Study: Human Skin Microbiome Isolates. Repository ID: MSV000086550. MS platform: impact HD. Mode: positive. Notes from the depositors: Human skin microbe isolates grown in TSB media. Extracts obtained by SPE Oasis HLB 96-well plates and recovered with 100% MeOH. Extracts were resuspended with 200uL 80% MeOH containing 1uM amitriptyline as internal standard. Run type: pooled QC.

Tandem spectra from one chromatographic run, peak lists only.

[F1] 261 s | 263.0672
[263.0673,100] | [235.0708,43] | [219.0751,21] | [132.0181,15] | [206.0657,12] | [234.0639,12] | [225.0273,10] | [130.9755,8] |
[217.0585,8] | [207.0737,7] | [148.9880,7] | [208.0577,6] | [218.0654,6] | [166.9997,5] | [236.0690,5] | [180.0608,5] |
[190.0470,5] | [245.0564,4] | [104.0189,3] | [220.0620,2] | [160.0201,2] | [158.0257,2]

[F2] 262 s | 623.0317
[540.0039,100] | [623.0314,86] | [477.9857,38] | [558.0145,31] | [393.9639,24] | [475.9899,22] | [455.9832,22] | [413.9716,16] |
[415.9655,13] | [331.9436,12] | [351.9506,9] | [541.0068,9] | [457.9803,7] | [289.9315,7] | [269.9217,6] | [291.9273,5] |
[287.9351,5] | [353.9446,5] | [329.9492,5] | [373.9566,5] | [395.9571,5] | [349.9541,5]

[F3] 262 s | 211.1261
[211.1260,100] | [154.0506,94] | [138.1029,92] | [70.0303,72] | [98.0306,70] | [114.0632,43] | [183.1275,34] | [86.0652,28] |
[153.0412,21] | [155.1312,17] | [130.9747,15] | [72.0097,12] | [194.0969,11] | [155.0547,10] | [127.0609,8] | [134.9977,8] |
[137.0464,8] | [96.0491,8] | [99.0312,7] | [122.9967,7] | [134.0355,7] | [165.0778,7]

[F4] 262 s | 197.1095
[154.0503,100] | [98.0305,61] | [124.0856,45] | [70.0316,45] | [197.1091,40] | [169.1128,24] | [153.0426,18] | [72.0467,16] |
[150.9462,15] | [132.9333,14] | [141.1143,14] | [100.0450,11] | [98.9464,8] | [153.1152,8] | [137.0414,6] | [70.9244,6] |
[92.9914,6] | [136.9935,6] | [180.0829,6] | [195.0917,6] | [110.0645,5] | [126.0505,5]

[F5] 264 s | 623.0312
[540.0039,100] | [623.0312,90] | [477.9860,41] | [558.0146,33] | [393.9639,26] | [475.9910,23] | [455.9826,20] | [331.9437,15] |
[413.9709,15] | [415.9651,13] | [541.0043,11] | [351.9514,9] | [289.9308,8] | [329.9477,6] | [457.9778,6] | [287.9360,6] |
[395.9579,5] | [353.9456,5] | [290.9151,5] | [269.9240,5] | [311.9369,4] | [373.9546,4]

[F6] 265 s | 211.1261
[70.0303,100] | [138.1020,97] | [154.0508,95] | [98.0302,76] | [211.1249,65] | [183.1287,36] | [114.0634,32] | [86.0653,29] |
[153.0434,20] | [155.1315,16] | [92.9897,14] | [110.0295,10] | [166.9993,9] | [140.1194,8] | [72.0105,8] | [155.0541,8] |
[134.9981,7] | [166.1014,7] | [127.0594,6] | [148.9855,6] | [184.1302,6] | [194.0982,6]

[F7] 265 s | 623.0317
[540.0038,100] | [623.0316,87] | [477.9842,37] | [558.0152,33] | [393.9626,25] | [475.9884,21] | [455.9823,20] | [415.9661,15] |
[331.9429,13] | [413.9698,12] | [541.0063,10] | [289.9305,8] | [351.9508,7] | [290.9150,6] | [287.9341,5] | [457.9771,5] |
[125.9647,4] | [333.9405,4] | [269.9235,4] | [353.9455,4] | [329.9494,4] | [373.9563,4]

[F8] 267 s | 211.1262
[138.1031,100] | [154.0514,86] | [70.0308,82] | [211.1259,78] | [98.0300,68] | [183.1279,50] | [86.0640,38] | [114.0642,33] |
[155.1309,22] | [153.0430,19] | [72.0112,13] | [111.9984,10] | [194.0996,8] | [151.0274,8] | [148.9917,8] | [110.0311,7] |
[127.0635,7] | [156.0549,7] | [167.1320,7] | [92.9889,6] | [98.9948,6] | [137.0439,6]

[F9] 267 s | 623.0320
[540.0032,100] | [623.0310,88] | [477.9862,39] | [558.0150,36] | [475.9890,23] | [393.9637,22] | [455.9831,19] | [413.9716,15] |
[415.9645,15] | [331.9447,14] | [351.9496,9] | [541.0055,9] | [289.9308,8] | [457.9796,8] | [373.9561,6] | [269.9247,5] |
[274.9188,5] | [290.9149,5] | [353.9449,5] | [395.9606,5] | [333.9387,5] | [287.9364,4]

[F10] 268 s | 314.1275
[268.0827,100] | [212.0894,16] | [269.0867,12] | [184.0920,8] | [286.0946,7] | [256.2497,3] | [213.0922,3]

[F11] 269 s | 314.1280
[268.0827,100] | [205.0184,18] | [269.0869,16] | [286.0935,14] | [223.0315,10] | [148.9870,9] | [256.2481,9] | [130.9754,8] |
[212.0879,8] | [81.0358,8] | [123.0925,8] | [95.0550,7] | [109.0719,7] | [184.0880,6] | [133.0746,5] | [107.0561,5] |
[112.9624,5] | [137.0681,5]

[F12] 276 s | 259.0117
[148.9882,100] | [130.9752,93] | [167.0009,52] | [112.9640,14] | [98.9454,11] | [184.9713,8] | [92.9911,8] | [132.9324,7] |
[202.9809,7] | [170.9962,6] | [118.9741,6] | [166.9572,6] | [185.0110,5]

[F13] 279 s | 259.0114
[130.9760,100] | [148.9878,79] | [167.0007,37] | [98.9463,16] | [112.9622,9] | [100.9593,6] | [184.9663,5] | [185.0117,5] |
[177.0136,5] | [118.9760,5] | [188.1183,4] | [116.9571,4]

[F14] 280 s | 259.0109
[130.9754,100] | [148.9884,91] | [167.0000,38] | [98.9452,10] | [184.9663,9] | [112.9644,8] | [166.9604,8] | [118.9741,7] |
[134.9695,7] | [177.0130,5] | [241.0450,3]

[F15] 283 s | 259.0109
[130.9761,100] | [148.9879,86] | [166.9997,46] | [98.9445,13] | [116.9590,11] | [166.9560,9] | [152.9822,7] | [112.9634,5] |
[197.1116,4] | [184.9669,4] | [136.0525,4]

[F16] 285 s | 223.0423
[208.9934,100] | [190.9811,74] | [207.0145,53] | [169.0116,22] | [73.0125,13] | [151.0007,11] | [209.9922,10] | [214.9699,9] |
[192.9797,8] | [130.9753,8] | [191.9839,7] | [180.9590,6] | [148.9868,6] | [210.9889,6] | [98.9449,5] | [196.9567,5] |
[208.0114,4] | [189.0000,4] | [195.0124,3] | [132.9908,3] | [93.0061,3] | [168.9636,3]

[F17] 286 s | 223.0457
[208.9936,100] | [190.9815,61] | [207.0139,51] | [169.0127,15] | [151.0003,10] | [209.9931,9] | [210.9908,9] | [196.9564,8] |
[191.9817,6] | [192.9760,6] | [194.9759,5] | [214.9676,4] | [208.0143,4] | [91.0260,4] | [73.0130,4] | [132.9882,4] |
[150.9484,4] | [170.9902,3] | [178.9436,3] | [189.0017,3] | [74.9926,2] | [136.9836,2]

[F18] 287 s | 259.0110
[130.9758,100] | [148.9882,72] | [167.0000,35] | [98.9443,17] | [166.9554,14] | [134.9712,10] | [116.9582,10] | [184.9694,9] |
[132.9342,7] | [86.9420,6] | [118.9744,6] | [100.9639,5]

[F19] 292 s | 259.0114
[130.9760,100] | [148.9891,87] | [167.0010,48] | [100.9610,18] | [112.9651,13] | [184.9695,10] | [116.9574,9] | [223.0305,9] |
[98.9470,7] | [235.0647,5]

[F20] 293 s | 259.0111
[130.9754,100] | [148.9877,90] | [167.0004,48] | [98.9454,23] | [112.9628,17] | [166.9572,9] | [184.9685,8] | [116.9586,8] |
[131.9788,7] | [197.1067,6] | [217.0587,4]

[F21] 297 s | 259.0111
[130.9755,100] | [148.9880,72] | [167.0014,31] | [112.9628,14] | [98.9467,13] | [166.9582,8] | [223.0316,6] | [86.9426,5] |
[116.9580,5] | [184.9700,5] | [100.9613,4] | [168.0068,4]

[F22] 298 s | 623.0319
[540.0045,100] | [623.0320,83] | [477.9856,42] | [558.0151,35] | [393.9640,26] | [475.9880,24] | [455.9821,20] | [413.9698,17] |
[415.9667,17] | [331.9435,15] | [351.9503,11] | [541.0075,10] | [289.9312,9] | [457.9810,8] | [353.9450,6] | [395.9593,6] |
[269.9222,6] | [287.9366,5] | [311.9370,5] | [290.9150,5] | [291.9275,5] | [274.9195,4]

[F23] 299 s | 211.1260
[98.0296,100] | [70.0310,81] | [154.0511,79] | [138.1024,73] | [211.1268,71] | [114.0636,34] | [86.0645,29] | [183.1273,23] |
[72.0109,12] | [153.0426,12] | [155.1304,9] | [127.0624,7] | [155.0562,7] | [150.0388,5] | [125.0418,5] | [150.1017,5]

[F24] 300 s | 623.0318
[540.0036,100] | [623.0317,87] | [477.9847,42] | [558.0144,35] | [393.9636,26] | [475.9896,24] | [455.9830,19] | [413.9705,16] |
[415.9650,15] | [331.9443,14] | [541.0074,11] | [351.9489,10] | [289.9296,8] | [457.9787,8] | [373.9564,6] | [333.9383,5] |
[290.9139,5] | [287.9370,5] | [353.9495,5] | [329.9477,4] | [269.9226,4] | [309.9427,4]

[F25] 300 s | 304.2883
[91.0230,100] | [212.2201,76] | [304.2874,56] | [92.0276,15] | [213.2254,14] | [130.9750,6] | [167.0025,5] | [136.0493,5]

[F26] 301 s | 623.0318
[540.0039,100] | [623.0320,84] | [477.9855,36] | [558.0162,29] | [393.9643,24] | [475.9896,20] | [455.9830,19] | [413.9697,15] |
[415.9658,13] | [331.9437,12] | [541.0059,9] | [351.9500,9] | [289.9292,8] | [457.9794,5] | [269.9241,5] | [287.9355,5] |
[353.9466,5] | [291.9264,4] | [329.9466,4] | [125.9653,4] | [309.9411,4] | [290.9149,4]

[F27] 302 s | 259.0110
[130.9755,100] | [148.9883,71] | [167.0007,40] | [112.9634,13] | [98.9460,8] | [166.9574,7] | [184.9678,6] | [136.0511,5] |
[223.0333,5] | [100.9614,5] | [186.9715,4] | [177.0158,4]

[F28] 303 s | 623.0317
[540.0034,100] | [623.0316,87] | [477.9854,42] | [558.0146,37] | [393.9636,25] | [475.9894,20] | [455.9821,19] | [331.9435,14] |
[413.9706,13] | [415.9654,12] | [541.0067,9] | [351.9503,8] | [289.9312,8] | [457.9795,6] | [353.9474,6] | [125.9649,5] |
[287.9343,5] | [290.9157,5] | [329.9456,4] | [247.9174,4] | [269.9242,4] | [478.9775,4]

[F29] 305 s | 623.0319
[540.0035,100] | [623.0318,84] | [477.9856,40] | [558.0150,34] | [475.9899,24] | [393.9632,23] | [455.9829,20] | [413.9714,15] |
[415.9665,15] | [331.9449,12] | [541.0081,9] | [351.9503,8] | [289.9304,8] | [457.9781,7] | [353.9475,6] | [291.9266,6] |
[269.9222,5] | [333.9402,5] | [287.9348,5] | [395.9583,5] | [311.9344,4] | [125.9645,4]

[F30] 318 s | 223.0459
[208.9930,100] | [207.0145,52] | [190.9820,49] | [169.0134,13] | [209.9948,7] | [208.0150,7] | [214.9674,6] | [210.9895,6] |
[192.9784,6] | [170.0110,4] | [196.9551,4] | [151.0014,4] | [132.9886,4] | [164.9661,4] | [118.9684,4] | [162.9491,3]

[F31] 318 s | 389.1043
[225.0261,100] | [223.0466,38] | [299.0498,33] | [226.0266,21] | [207.0138,14] | [167.0335,12] | [281.0381,10] | [227.0213,9] |
[300.0510,8] | [149.0211,8] | [283.0173,7] | [224.0473,6] | [301.0476,5] | [266.9861,3] | [284.9977,3] | [208.0146,3] |
[208.9929,3] | [169.0131,3] | [282.0386,2]

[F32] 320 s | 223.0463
[208.9935,100] | [190.9808,52] | [207.0147,37] | [151.0007,12] | [169.0116,9] | [210.9916,8] | [73.0124,6] | [196.9561,6] |
[209.9935,6] | [189.0009,5] | [214.9680,4] | [180.9573,4] | [208.0160,4] | [167.0325,4] | [191.9829,4] | [192.9775,3] |
[132.9884,3] | [194.9810,3] | [118.9695,3] | [198.9345,3] | [170.0174,2] | [164.9646,2]

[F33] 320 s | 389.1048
[225.0263,100] | [299.0496,34] | [223.0469,33] | [226.0266,19] | [207.0144,15] | [167.0336,11] | [300.0510,10] | [227.0207,10] |
[281.0383,9] | [283.0185,9] | [149.0212,7] | [224.0475,6] | [284.9966,4] | [301.0487,4] | [169.0121,3] | [208.0143,3] |
[282.0395,3] | [266.9862,3]

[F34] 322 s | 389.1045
[225.0256,100] | [299.0489,34] | [223.0475,30] | [226.0277,15] | [207.0122,14] | [167.0336,11] | [227.0222,9] | [281.0379,8] |
[283.0190,7] | [227.0049,7] | [130.9748,6] | [300.0465,6] | [228.0093,5] | [284.9957,4] | [149.0259,4] | [148.9884,4] |
[248.9710,3]

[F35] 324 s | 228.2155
[228.2153,100] | [88.0440,18] | [181.0770,13] | [125.0441,9] | [102.0636,7] | [130.0959,6] | [144.1171,5] | [74.0278,5] |
[116.0780,5]

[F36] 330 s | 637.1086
[637.1089,100] | [621.1575,35] | [622.1566,14] | [333.0635,11] | [334.0772,7] | [148.9856,4] | [635.3152,4] | [623.1512,4]

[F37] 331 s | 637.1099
[637.1079,100] | [621.1538,22] | [333.0685,10] | [622.1530,9] | [635.2856,6] | [130.9762,4]

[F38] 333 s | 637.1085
[637.1085,100] | [635.3052,19] | [621.1596,15] | [635.2437,15] | [333.0709,10] | [283.2538,5] | [589.2886,5] | [168.9963,5]

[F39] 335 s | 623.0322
[540.0040,100] | [623.0321,79] | [477.9857,36] | [558.0153,35] | [475.9908,24] | [393.9642,24] | [455.9824,19] | [413.9708,15] |
[415.9669,13] | [331.9436,12] | [541.0054,10] | [289.9305,9] | [351.9518,7] | [457.9771,7] | [287.9373,6] | [269.9230,6] |
[290.9146,5] | [373.9569,5] | [353.9478,5] | [329.9492,4] | [333.9393,4] | [352.9362,4]

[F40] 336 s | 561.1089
[561.1085,100] | [559.2961,6] | [285.0987,5] | [181.0620,4] | [355.0591,4] | [358.0599,4] | [290.9999,4]

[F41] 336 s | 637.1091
[637.1082,100] | [635.3016,9] | [621.1575,5] | [595.1744,3] | [619.0882,3] | [620.0944,3] | [283.2578,3] | [333.0669,3] |
[359.0275,3] | [361.0171,2] | [589.2875,2] | [635.2440,2]

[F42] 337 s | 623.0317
[540.0046,100] | [623.0325,91] | [477.9851,44] | [558.0145,31] | [393.9639,27] | [475.9883,26] | [455.9824,22] | [413.9707,18] |
[331.9440,16] | [415.9680,14] | [351.9517,10] | [289.9311,10] | [541.0058,8] | [457.9783,7] | [287.9347,6] | [291.9273,5] |
[353.9464,5] | [290.9134,5] | [395.9590,5] | [333.9392,4] | [269.9212,4] | [559.0181,4]

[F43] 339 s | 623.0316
[540.0036,100] | [623.0318,85] | [477.9855,36] | [558.0143,35] | [393.9647,25] | [455.9834,23] | [475.9903,20] | [413.9716,20] |
[415.9651,15] | [331.9441,14] | [351.9511,11] | [541.0042,10] | [457.9807,7] | [329.9486,6] | [287.9353,6] | [289.9326,6] |
[290.9161,5] | [291.9283,5] | [269.9226,5] | [395.9596,5] | [373.9568,4] | [125.9654,4]

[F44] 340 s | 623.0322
[540.0045,100] | [623.0317,80] | [477.9856,41] | [558.0150,36] | [393.9637,28] | [475.9878,24] | [455.9832,21] | [413.9709,19] |
[331.9442,16] | [415.9649,16] | [541.0083,11] | [289.9311,11] | [351.9503,8] | [125.9652,7] | [290.9148,6] | [373.9571,6] |
[457.9789,6] | [287.9340,6] | [269.9227,6] | [395.9592,5] | [478.9851,5] | [245.9204,5]

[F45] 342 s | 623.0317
[540.0035,100] | [623.0311,80] | [477.9863,37] | [558.0140,30] | [393.9634,25] | [455.9821,24] | [475.9893,23] | [415.9668,17] |
[413.9698,15] | [331.9428,14] | [541.0082,10] | [351.9496,9] | [289.9322,9] | [457.9775,6] | [290.9170,6] | [125.9648,6] |
[287.9344,5] | [291.9289,5] | [353.9454,5] | [333.9389,5] | [478.9832,5] | [269.9235,4]

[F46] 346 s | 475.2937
[251.0317,100] | [307.0980,88] | [363.1626,66] | [225.0252,57] | [299.0508,56] | [223.0482,33] | [364.1679,23] | [308.1012,20] |
[252.0367,14] | [281.0368,13] | [207.0152,9] | [284.9951,8] | [355.0572,6] | [167.0319,5] | [283.0137,5] | [325.1086,4] |
[419.2303,4] | [473.2861,3] | [227.0047,3] | [147.0894,3] | [253.0354,3] | [266.9797,3]

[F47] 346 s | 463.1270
[299.0498,100] | [225.0263,98] | [223.0464,53] | [300.0499,30] | [281.0382,24] | [226.0263,21] | [301.0484,15] | [284.9966,15] |
[207.0137,14] | [224.0471,13] | [283.0190,11] | [227.0217,11] | [355.0609,9] | [282.0395,9] | [167.0326,8] | [149.0212,6] |
[266.9858,5] | [285.9965,4] | [297.0698,4] | [356.0614,4] | [73.0123,3] | [208.0137,3]

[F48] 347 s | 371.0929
[284.9971,100] | [266.9854,46] | [299.0510,42] | [268.9665,41] | [285.9974,23] | [286.9963,21] | [167.0335,18] | [281.0391,14] |
[91.0272,14] | [303.0054,14] | [283.0181,13] | [300.0508,13] | [269.9652,12] | [73.0131,10] | [301.0459,10] | [225.0238,9] |
[267.9829,9] | [265.0098,8] | [149.0205,8] | [368.4199,7] | [250.9497,6] | [270.9630,5]

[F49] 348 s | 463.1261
[299.0499,100] | [225.0262,96] | [223.0466,54] | [300.0503,32] | [281.0380,25] | [226.0272,23] | [207.0140,16] | [284.9972,14] |
[301.0479,14] | [224.0473,13] | [283.0199,11] | [227.0224,11] | [167.0331,9] | [355.0605,8] | [282.0385,7] | [266.9850,6] |
[149.0211,6] | [285.9972,5] | [297.0706,4] | [73.0126,3] | [208.0148,3] | [302.0493,3]

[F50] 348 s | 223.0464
[208.9937,100] | [190.9811,52] | [207.0139,44] | [169.0127,11] | [210.9908,9] | [209.9938,8] | [151.0007,7] | [214.9699,6] |
[208.0143,6] | [196.9559,6] | [73.0126,5] | [191.9832,4] | [194.9757,4] | [170.9933,4] | [189.0037,4] | [192.9798,3] |
[178.9447,3] | [91.0258,3] | [132.9881,3] | [198.9709,2] | [180.9583,2] | [167.0319,2]

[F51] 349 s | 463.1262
[225.0264,100] | [299.0498,91] | [223.0469,47] | [300.0507,30] | [226.0269,22] | [281.0388,21] | [301.0481,14] | [207.0137,14] |
[284.9974,12] | [224.0468,12] | [283.0182,11] | [227.0208,9] | [355.0601,6] | [282.0405,6] | [167.0329,6] | [266.9860,6] |
[285.9972,3] | [208.0136,3] | [297.0688,3] | [302.0505,3] | [149.0208,3] | [73.0122,3]

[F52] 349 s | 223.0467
[208.9936,100] | [190.9816,53] | [207.0140,31] | [210.9909,12] | [209.9909,11] | [169.0118,11] | [192.9802,8] | [151.0020,6]

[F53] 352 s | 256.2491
[256.2484,100] | [88.0436,14] | [116.0811,6] | [102.0634,5] | [148.9889,5] | [130.0943,4]

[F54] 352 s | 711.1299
[711.1282,100] | [231.0627,9] | [417.1379,7] | [86.0646,7] | [121.0026,6] | [700.3948,4] | [201.1046,4] | [325.1736,4] |
[537.4897,4] | [229.0995,3] | [523.4646,3]

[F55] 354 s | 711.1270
[711.1299,100] | [231.0622,2] | [523.4692,2] | [537.4877,2] | [258.0918,2] | [302.1055,2] | [417.1350,2] | [361.0150,2]

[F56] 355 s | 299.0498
[266.9855,100] | [299.0506,79] | [283.0179,73] | [225.0263,58] | [265.0059,31] | [281.0363,24] | [284.0189,21] | [227.0071,19] |
[267.9820,16] | [73.0133,14] | [248.9744,12] | [268.9819,12] | [285.0095,11] | [226.0256,10] | [190.9803,10] | [91.0247,9] |
[286.0164,7] | [250.9728,7] | [228.0099,6] | [266.0083,5] | [208.9936,5] | [207.0172,5]

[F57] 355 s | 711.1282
[711.1275,100] | [231.0630,5] | [201.1031,5] | [86.0642,3] | [311.2803,3] | [417.1413,3] | [708.4526,2] | [357.0680,2] |
[120.9993,2] | [161.0668,2] | [268.1169,2] | [276.1524,2] | [187.1297,2] | [341.2634,2] | [353.2542,2]

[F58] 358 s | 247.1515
[124.0608,100] | [120.0523,31] | [148.0639,17] | [154.0524,16] | [153.0427,11] | [165.0934,9] | [125.0643,8] | [98.0305,7] |
[245.1121,6] | [103.0256,5] | [113.0082,5]

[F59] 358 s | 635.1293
[635.1309,100] | [633.4600,9] | [357.0585,4] | [353.2605,4] | [304.2513,3] | [356.0593,3] | [358.0535,2] | [299.0525,2] |
[223.0500,2] | [633.1675,2] | [311.2800,2] | [281.0411,2] | [226.0312,2]

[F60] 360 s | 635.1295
[635.1281,100] | [633.4531,9] | [355.0599,5] | [356.0610,3] | [357.0569,3] | [301.0465,3] | [311.2857,3] | [299.0484,3] |
[525.3721,2] | [431.0820,2] | [224.0466,1] | [619.1337,1] | [284.9981,1]

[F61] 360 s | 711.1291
[711.1285,100] | [693.1216,2] | [523.4662,2] | [231.0612,2] | [121.0002,2] | [417.0256,2] | [299.0511,2] | [201.1062,2] |
[225.0456,1] | [302.1035,1] | [311.2834,1] | [537.4862,1] | [708.3759,1] | [361.0190,1] | [695.1143,1]

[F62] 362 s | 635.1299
[635.1274,100] | [633.4542,10] | [311.2845,5] | [633.3438,4] | [358.0593,4] | [621.1563,4]

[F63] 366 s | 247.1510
[124.0600,100] | [154.0503,28] | [120.0542,25] | [148.0630,24] | [165.0885,10] | [103.0250,9] | [107.0311,6] | [98.0326,6] |
[125.0639,5]
